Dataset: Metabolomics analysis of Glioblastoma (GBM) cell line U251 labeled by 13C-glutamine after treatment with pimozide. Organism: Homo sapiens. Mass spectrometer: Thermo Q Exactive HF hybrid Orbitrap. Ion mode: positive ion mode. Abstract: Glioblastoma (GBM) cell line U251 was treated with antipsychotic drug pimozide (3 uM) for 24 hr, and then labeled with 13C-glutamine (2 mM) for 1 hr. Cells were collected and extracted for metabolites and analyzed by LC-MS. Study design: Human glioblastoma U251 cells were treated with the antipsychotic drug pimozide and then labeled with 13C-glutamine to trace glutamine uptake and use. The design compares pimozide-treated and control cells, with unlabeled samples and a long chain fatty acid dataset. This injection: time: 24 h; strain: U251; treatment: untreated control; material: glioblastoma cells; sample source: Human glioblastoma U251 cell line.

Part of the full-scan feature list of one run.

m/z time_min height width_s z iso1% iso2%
271.094 6.70 1.5e5 3 - - -
345.151 6.70 2.6e5 8 - - -
313.161 6.70 1.7e5 9 1 19 -
285.130 6.70 2.5e5 9 - - -
341.156 6.70 1.9e5 8 - - -
266.074 6.71 6.9e5 3 1 11 -
269.135 6.72 2.5e5 9 - - -
197.078 6.73 3.4e5 8 - - -
163.042 6.75 3.4e5 4 - - -
329.156 6.76 4.4e5 9 - - -
171.076 6.76 4.2e5 4 - - -
258.662 6.76 4.7e5 3 2 35 -
156.102 6.76 2.0e5 4 - - -
327.140 6.76 2.0e5 8 - - -
369.187 6.76 1.5e5 9 - - -
61.028 6.77 7.7e5 13 - - -
385.127 6.77 2.6e5 3 1 17 -
311.145 6.77 2.6e5 8 - - -
385.183 6.77 2.0e5 9 1 24 -
203.052 6.78 3.0e5 4 - - -
283.114 6.78 1.9e5 9 - - -
271.115 6.78 5.2e5 8 - - -
267.120 6.78 2.1e5 9 1 14 -
211.094 6.78 2.0e5 8 - - -
140.068 6.78 1.9e5 6 - - -
250.081 6.78 6.6e5 5 - - -
173.078 6.78 2.7e5 9 - - -
364.701 6.78 1.5e5 3 - - -
253.104 6.79 2.0e5 8 - - -
330.138 6.79 1.8e5 3 - - -
213.052 6.80 1.8e5 8 - - -
335.093 6.80 2.1e5 2 - - -
144.982 6.81 1.5e5 5 - - -
114.066 6.81 1.1e6 4 - - -
100.075 6.81 3.0e5 3 - - -
284.157 6.81 5.5e5 1 - - -
101.059 6.81 4.0e5 2 - - -
262.177 6.81 2.8e5 2 - - -
120.102 6.81 2.5e5 7 - - -
327.119 6.81 2.1e5 10 - - -
371.111 6.81 2.1e5 2 1 16 -
147.076 6.81 1.6e5 2 - - -
269.078 6.81 1.5e5 10 - - -
152.022 6.82 1.6e5 3 - - -
300.131 6.82 3.0e5 1 1 13 -
266.055 6.82 2.1e5 5 - - -
173.114 6.83 1.6e5 1 - - -
244.953 6.83 1.5e5 1 - - -
230.938 6.83 3.4e5 1 - - -
246.912 6.83 3.1e5 2 - - -
177.134 6.83 2.5e5 2 - - -
96.922 6.83 4.6e5 2 - - -
232.896 6.83 2.2e5 2 - - -
309.137 6.83 9.9e5 1 1 17 -
180.105 6.83 5.0e5 1 - - -
325.131 6.83 2.7e5 1 - - -
98.919 6.83 2.0e5 1 - - -
262.885 6.83 1.6e5 1 - - -
156.076 6.84 8.4e5 1 - - -
179.035 6.84 5.4e5 1 - - -
112.895 6.84 5.3e5 1 - - -
114.893 6.84 2.5e5 1 - - -
304.862 6.84 2.5e5 1 - - -
181.033 6.84 2.4e5 1 - - -
188.074 6.84 1.6e5 1 - - -
220.901 6.84 9.9e5 1 - - -
206.885 6.84 7.0e5 1 - - -
384.906 6.84 6.5e5 1 - - -
276.871 6.84 5.2e5 1 - - -
454.852 6.84 3.5e5 1 - - -
466.910 6.84 3.5e5 1 - - -
234.917 6.84 3.4e5 1 - - -
440.874 6.84 3.2e5 1 - - -
358.873 6.84 3.2e5 1 - - -
440.837 6.84 3.0e5 1 - - -
372.849 6.84 2.9e5 1 - - -
410.847 6.84 2.9e5 1 - - -
522.839 6.84 2.7e5 1 - - -
426.861 6.84 2.7e5 1 - - -
536.855 6.84 2.5e5 1 - - -
290.846 6.84 2.3e5 1 - - -
304.902 6.84 2.3e5 1 - - -
386.865 6.84 2.3e5 1 - - -
222.899 6.84 2.1e5 1 - - -
604.841 6.84 2.1e5 1 - - -
672.826 6.84 1.9e5 1 - - -
328.884 6.84 1.7e5 1 - - -
590.825 6.84 1.6e5 1 - - -
468.868 6.84 1.5e5 1 - - -
386.905 6.84 1.5e5 1 - - -
424.862 6.84 1.2e6 1 - - -
302.904 6.84 1.2e6 1 - - -
506.865 6.84 1.1e6 1 - - -
452.894 6.84 9.8e5 1 - - -
520.882 6.84 9.6e5 1 - - -
300.945 6.84 7.7e5 1 - - -
588.867 6.84 6.3e5 1 - - -
342.860 6.84 5.7e5 1 - - -
574.851 6.84 5.6e5 1 - - -
534.897 6.84 5.2e5 1 - - -
